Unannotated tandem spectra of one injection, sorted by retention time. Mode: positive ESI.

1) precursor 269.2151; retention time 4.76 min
15-100% | 135.118, 251.203, 254.248
0-15% | 94.065, 96.089, 110.042, 121.101, 124.124, 133.102, 134.105, 139.113, 141.096, 145.053, 145.099, 147.077, 147.118, 148.120, 151.118, 153.127, 175.152, 184.972, 209.126, 217.195, 221.154, 224.237, 229.217, 230.215, 231.148, 233.186, 235.206, 236.238, 252.203, 253.211, 259.153, 260.162, 267.160

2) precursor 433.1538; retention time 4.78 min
15-100% | 431.134, 433.149
0-15% | 168.007, 183.029, 197.055, 211.022, 231.066, 233.083, 271.062, 287.057, 289.071, 299.054, 300.057, 311.050, 317.069, 327.045, 329.065, 339.046, 341.069, 343.043, 344.055, 345.061, 346.065, 353.023, 357.064, 358.062, 359.077, 360.091, 373.057, 387.066, 401.091, 403.102, 404.118, 416.112, 418.121, 431.242

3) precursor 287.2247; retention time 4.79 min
15-100% | 102.962, 111.118, 113.097, 115.104, 121.098, 123.117, 125.098, 139.113, 143.104, 163.113, 164.151, 167.143, 171.103, 177.131, 185.119, 189.162, 191.012, 191.177, 193.051, 199.210, 205.200, 209.158, 215.181, 221.189, 230.212, 231.127, 248.050, 249.069, 249.185, 251.198, 252.200, 260.059, 267.196, 268.262, 271.277, 285.232

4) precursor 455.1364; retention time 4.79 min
15-100% | 455.132
0-15% | 91.075, 105.069, 141.068, 147.050, 149.136, 156.081, 185.093, 209.155, 211.135, 211.181, 235.171, 256.233, 258.974, 272.044, 280.041, 290.054, 308.217, 315.665, 355.885, 388.115, 403.289, 412.165, 413.280, 420.314, 425.085, 426.091, 431.190, 439.266, 440.108, 441.113, 450.874, 453.111, 453.264, 453.331

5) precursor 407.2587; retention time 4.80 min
15-100% | 121.040, 389.243, 407.253
0-15% | 95.026, 105.032, 109.103, 111.118, 122.077, 123.043, 151.113, 154.070, 155.153, 156.994, 175.076, 181.189, 186.122, 187.095, 191.141, 207.141, 232.098, 235.110, 238.061, 249.135, 264.910, 269.055, 290.203, 301.166, 305.220, 319.069, 323.162, 325.196, 331.211, 363.267, 368.152, 371.241, 391.247

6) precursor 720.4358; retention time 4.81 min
15-100% | 288.288, 289.293, 403.102, 433.147, 434.153
0-15% | 78.058, 145.101, 148.050, 151.155, 156.116, 191.108, 282.164, 288.171, 289.102, 290.296, 301.062, 311.181, 319.193, 327.063, 329.113, 335.206, 336.190, 351.250, 371.052, 385.093, 388.082, 399.113, 404.105, 405.102, 417.121, 418.119, 455.139, 485.095, 594.255, 657.344, 681.400

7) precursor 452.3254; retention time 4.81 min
15-100% | 127.110, 134.043, 143.878, 149.133, 151.057, 155.047, 180.072, 195.106, 203.097, 209.014, 218.143, 223.104, 229.100, 237.222, 241.150, 253.934, 255.229, 256.231, 279.167, 289.137, 297.211, 323.252, 333.657, 357.158, 393.101, 394.170, 395.047, 415.222, 425.092, 432.255, 440.104, 449.298, 450.245, 450.306

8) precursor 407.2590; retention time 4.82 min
15-100% | 389.241, 407.254
0-15% | 101.061, 103.063, 119.084, 121.039, 121.098, 136.074, 139.050, 147.118, 149.051, 151.116, 155.106, 176.980, 187.117, 198.091, 201.091, 207.041, 213.075, 220.841, 223.074, 229.140, 243.106, 247.137, 276.096, 279.237, 308.130, 317.115, 323.148, 346.230, 359.246, 379.170, 387.184, 389.291, 390.241, 405.222

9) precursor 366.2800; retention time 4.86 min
15-100% | 110.071, 156.075, 320.271, 348.260
0-15% | 95.059, 107.047, 111.074, 119.086, 139.082, 143.032, 157.080, 158.078, 159.103, 206.090, 207.101, 219.075, 246.169, 253.228, 257.185, 261.154, 288.117, 300.976, 309.173, 318.214, 321.272, 326.161, 327.180, 331.181, 333.149, 342.199, 346.212, 347.193, 349.247, 350.241

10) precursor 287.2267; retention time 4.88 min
15-100% | 109.101, 167.110, 215.180, 217.191, 233.191, 249.188, 251.201, 252.206, 267.191, 268.199, 268.265, 269.268
0-15% | 91.058, 93.067, 106.088, 109.066, 121.099, 123.125, 127.113, 130.068, 135.120, 137.099, 146.104, 148.120, 153.089, 159.114, 181.104, 186.120, 195.130, 208.087, 225.220, 235.178, 235.207, 236.169, 253.225, 269.213

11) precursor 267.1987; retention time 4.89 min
15-100% | 203.179, 221.191, 249.185, 250.188
0-15% | 91.052, 95.087, 107.083, 109.037, 116.070, 119.086, 121.104, 123.079, 123.117, 133.100, 135.117, 137.099, 143.082, 145.099, 149.098, 153.073, 156.961, 163.149, 175.118, 177.137, 178.165, 180.943, 191.182, 195.137, 204.188, 209.115, 215.180, 223.127, 229.215, 251.196, 252.201, 265.180

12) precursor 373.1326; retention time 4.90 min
15-100% | 373.128
0-15% | 103.052, 121.066, 129.092, 133.066, 135.044, 168.008, 169.018, 183.029, 184.034, 198.066, 211.022, 213.115, 214.064, 223.108, 229.048, 254.053, 256.125, 267.080, 269.077, 271.062, 272.063, 283.056, 285.040, 285.070, 297.079, 299.059, 300.065, 325.068, 328.171, 343.079, 353.215, 355.216, 358.102, 359.112, 370.242

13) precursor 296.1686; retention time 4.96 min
15-100% | 163.077, 163.146, 209.188, 280.263, 294.274
0-15% | 95.088, 103.071, 105.041, 105.073, 109.065, 115.055, 121.104, 122.103, 132.059, 133.110, 147.086, 147.120, 149.131, 151.109, 152.120, 171.139, 179.141, 182.167, 203.109, 219.210, 221.157, 235.165, 245.105, 247.997, 250.253, 257.246, 261.185, 262.009, 275.172, 276.152, 281.268

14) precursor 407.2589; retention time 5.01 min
15-100% | 121.040, 407.254
0-15% | 110.102, 122.042, 131.015, 135.074, 138.988, 145.099, 167.108, 168.001, 185.074, 207.018, 257.099, 260.891, 263.243, 271.167, 293.215, 341.177, 350.179, 375.174, 384.142, 386.155, 389.244, 390.249, 391.250, 405.232

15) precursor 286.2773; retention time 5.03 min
15-100% | 238.253, 268.264
0-15% | 93.034, 119.086, 135.114, 189.113, 197.191, 249.186, 250.250, 251.194, 251.258, 267.164, 267.190, 269.266, 270.259

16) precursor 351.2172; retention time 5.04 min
15-100% | 349.316, 351.215
0-15% | 105.063, 127.112, 135.125, 154.100, 179.145, 181.085, 181.122, 194.096, 197.150, 203.172, 209.092, 215.184, 226.134, 229.197, 239.160, 249.191, 255.031, 255.056, 255.104, 257.211, 265.127, 275.122, 283.097, 299.199, 313.124, 313.201, 327.178, 330.213, 330.289, 333.193, 335.218, 344.228, 349.209, 349.279

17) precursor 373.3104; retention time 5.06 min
15-100% | 254.249, 255.250, 373.307
0-15% | 91.058, 105.036, 107.047, 120.069, 136.991, 140.043, 151.111, 163.100, 193.051, 195.042, 199.069, 215.178, 217.122, 217.151, 230.128, 249.185, 256.246, 275.895, 294.100, 301.180, 303.077, 310.280, 311.206, 325.164, 325.199, 335.257, 339.219, 348.186, 354.281, 355.076, 370.288, 371.241, 371.292

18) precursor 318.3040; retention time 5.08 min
15-100% | 282.278, 300.287, 318.300
0-15% | 97.099, 105.032, 109.066, 118.064, 121.106, 123.117, 126.065, 151.062, 155.069, 183.178, 193.103, 198.967, 206.067, 207.173, 237.154, 238.257, 254.254, 256.253, 263.056, 265.213, 265.263, 270.280, 271.274, 280.271, 283.191, 283.281, 285.204, 301.156, 301.295, 303.202, 309.140, 311.132, 316.324

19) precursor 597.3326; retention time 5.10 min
15-100% | 595.351, 597.325
0-15% | 107.086, 117.092, 119.084, 125.097, 133.101, 181.066, 181.093, 181.120, 185.012, 207.001, 227.131, 234.084, 235.091, 245.140, 247.083, 249.107, 281.177, 309.203, 310.231, 311.139, 339.222, 354.129, 365.225, 372.276, 389.158, 397.136, 399.275, 417.235, 421.166, 441.263, 447.941, 472.194, 569.349, 594.345

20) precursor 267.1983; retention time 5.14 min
15-100% | 95.086, 123.082, 125.096, 135.080, 135.118, 153.085, 171.102, 178.061, 189.115, 193.162, 249.185, 250.185, 265.138, 265.181, 267.201
0-15% | 91.054, 119.084, 122.105, 123.123, 128.988, 131.085, 137.129, 142.092, 145.096, 149.132, 150.137, 151.055, 169.054, 176.074, 194.157, 203.181, 217.072, 221.192, 231.173, 236.091, 265.247

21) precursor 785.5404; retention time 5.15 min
15-100% | 268.264, 269.267, 371.327, 372.330
0-15% | 373.334

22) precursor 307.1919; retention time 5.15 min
15-100% | 307.187
0-15% | 108.088, 135.079, 171.103, 180.997, 189.110, 201.148, 223.131, 291.181, 305.150

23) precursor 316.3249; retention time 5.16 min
15-100% | 316.321
0-15% | 96.081, 105.038, 106.086, 107.094, 149.061, 163.149, 164.118, 214.211, 237.187, 252.261, 254.197, 261.229, 278.151, 279.235, 280.239, 281.240, 282.281, 283.284, 300.287, 314.321

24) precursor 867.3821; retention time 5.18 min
15-100% | 453.167, 454.174
0-15% | 127.052, 147.110, 154.997, 159.121, 167.090, 177.053, 177.128, 180.067, 184.083, 189.091, 203.105, 210.116, 221.112, 223.995, 227.146, 290.240, 301.677, 322.898, 381.167, 410.367, 437.198, 438.189, 449.252, 451.747, 454.250, 454.344, 455.173, 455.350, 457.178, 508.182, 543.380, 575.318, 669.768, 849.206

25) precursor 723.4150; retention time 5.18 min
15-100% | 437.192, 438.197, 439.197
0-15% | 94.069, 95.084, 119.045, 127.121, 137.096, 160.120, 183.049, 199.131, 211.028, 230.083, 283.184, 289.137, 305.129, 309.129, 319.129, 321.178, 355.709, 400.206, 409.214, 410.234, 416.244, 449.263, 457.182, 492.780, 546.578, 580.331, 584.226, 585.211, 600.416, 615.825, 652.516, 697.290, 721.397

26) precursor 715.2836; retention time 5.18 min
15-100% | 137.060, 145.028, 177.055, 327.159
0-15% | 89.039, 103.053, 105.068, 117.032, 129.972, 133.067, 133.105, 138.066, 146.032, 152.039, 172.085, 177.082, 178.056, 180.062, 188.083, 189.092, 199.041, 201.055, 203.107, 205.052, 235.119, 247.059, 309.144, 316.227, 346.086, 353.091, 515.310, 521.215, 553.520, 555.323, 671.282, 713.408

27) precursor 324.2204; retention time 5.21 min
15-100% | 285.280, 324.217
0-15% | 95.084, 105.069, 106.064, 107.048, 113.061, 126.050, 126.099, 133.066, 136.113, 138.059, 141.127, 146.080, 148.115, 150.116, 151.131, 155.109, 172.996, 176.081, 180.100, 182.116, 185.100, 199.145, 203.097, 209.090, 217.112, 239.046, 243.192, 262.927, 265.253, 278.209, 286.119, 298.065, 303.289, 322.254

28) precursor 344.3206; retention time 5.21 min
15-100% | 308.295, 309.298
0-15% | 105.034, 120.080, 123.072, 123.087, 137.131, 138.090, 149.111, 155.180, 163.074, 225.216, 242.247, 257.150, 258.142, 276.262, 277.275, 278.284, 279.287, 281.164, 289.285, 291.271, 293.218, 303.156, 307.271, 308.165, 310.299, 325.188, 326.307

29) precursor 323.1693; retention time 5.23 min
15-100% | 176.084, 177.089, 259.171, 285.284, 308.296, 321.111, 321.205, 323.165
0-15% | 95.049, 110.040, 111.083, 115.057, 119.075, 121.066, 134.064, 141.962, 143.098, 157.103, 159.081, 161.057, 171.083, 201.088, 201.164, 207.141, 209.094, 209.117, 227.106, 230.128, 235.131, 238.104, 241.110, 243.107, 269.081, 281.123, 303.283, 306.210

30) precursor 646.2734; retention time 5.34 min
15-100% | 149.059, 315.123, 337.105
0-15% | 105.033, 150.063, 316.129, 332.147

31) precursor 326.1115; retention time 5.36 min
15-100% | 105.034, 149.061, 326.108
0-15% | 95.049, 95.086, 100.094, 139.141, 142.031, 149.128, 156.071, 191.149, 195.017, 209.048, 221.225, 227.056, 237.217, 238.229, 245.891, 252.065, 263.234, 267.266, 268.246, 280.241, 280.269, 285.279, 288.120, 293.164, 299.287, 303.288, 307.220, 308.256, 309.203, 309.242, 314.173, 324.228

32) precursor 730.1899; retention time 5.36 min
15-100% | 105.035, 106.037, 149.060, 215.023, 413.261, 416.068, 417.066, 434.076, 435.076
0-15% | 106.076, 121.095, 160.991, 223.022, 230.236, 251.100, 266.064, 267.044, 286.206, 312.037, 324.128, 331.167, 337.102, 351.127, 371.077, 417.221, 421.942, 436.083, 448.079, 456.935, 465.037, 547.317, 573.260, 575.365, 688.242, 711.521, 730.188

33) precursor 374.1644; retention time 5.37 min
15-100% | 105.033, 149.060, 150.062
0-15% | 107.045, 115.085, 118.049, 151.070, 315.122, 339.248, 340.278, 341.232, 354.289, 356.268, 364.446, 371.080, 371.352, 372.230, 372.333

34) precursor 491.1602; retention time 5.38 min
15-100% | 334.097
0-15% | 105.033, 149.060, 160.991, 249.046, 267.053, 335.097, 336.087, 371.080, 475.106, 476.101

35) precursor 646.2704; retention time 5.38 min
15-100% | 149.060, 315.123, 337.105
0-15% | 105.033, 150.063, 316.125, 332.150

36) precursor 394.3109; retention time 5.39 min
15-100% | 110.072, 394.307
0-15% | 109.064, 110.033, 111.070, 122.031, 127.074, 147.062, 149.022, 156.078, 169.096, 209.147, 219.136, 255.114, 268.124, 274.117, 290.176, 305.119, 311.175, 318.150, 325.135, 325.206, 327.188, 329.137, 348.302, 349.304, 355.192, 357.243, 361.303, 372.203, 375.267, 376.295, 377.233, 377.262, 381.342, 390.693

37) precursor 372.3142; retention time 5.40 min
15-100% | 313.235, 372.311
0-15% | 105.032, 109.103, 125.101, 125.985, 127.114, 128.062, 128.988, 133.103, 149.057, 167.085, 184.126, 191.111, 199.139, 227.119, 239.166, 241.215, 249.075, 253.133, 268.261, 273.259, 291.162, 308.315, 314.235, 317.236, 334.324, 340.234, 353.247, 357.211, 370.269

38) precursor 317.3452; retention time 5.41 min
15-100% | 105.033, 149.060, 150.062
0-15% | 92.946, 106.086, 141.162, 141.956, 143.959, 179.111, 190.021, 206.195, 254.209, 261.225, 278.039, 280.236, 280.275, 281.177, 291.967, 299.264, 311.125, 315.729

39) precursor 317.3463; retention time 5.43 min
15-100% | 105.034, 149.060, 281.254
0-15% | 95.090, 97.103, 105.070, 106.041, 111.116, 123.072, 125.132, 133.101, 137.096, 139.984, 141.129, 141.165, 147.121, 150.062, 155.111, 165.124, 171.118, 179.181, 187.158, 198.195, 203.175, 212.084, 216.039, 235.211, 235.235, 245.226, 259.191, 263.240, 264.105, 279.230, 281.230, 308.682, 315.183

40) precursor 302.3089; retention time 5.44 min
15-100% | 269.211, 284.294, 285.299
0-15% | 113.061, 113.131, 121.103, 154.945, 169.153, 179.111, 179.175, 199.067, 209.191, 210.197, 226.248, 227.200, 233.195, 239.976, 240.259, 241.271, 243.199, 254.284, 255.289, 257.023, 261.132, 263.143, 266.285, 267.286, 270.219, 282.287, 283.288, 286.298

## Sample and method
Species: Homo sapiens
Acquired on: maXis
Preparation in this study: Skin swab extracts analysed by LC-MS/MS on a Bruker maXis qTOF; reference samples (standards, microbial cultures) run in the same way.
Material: skin swab
Project: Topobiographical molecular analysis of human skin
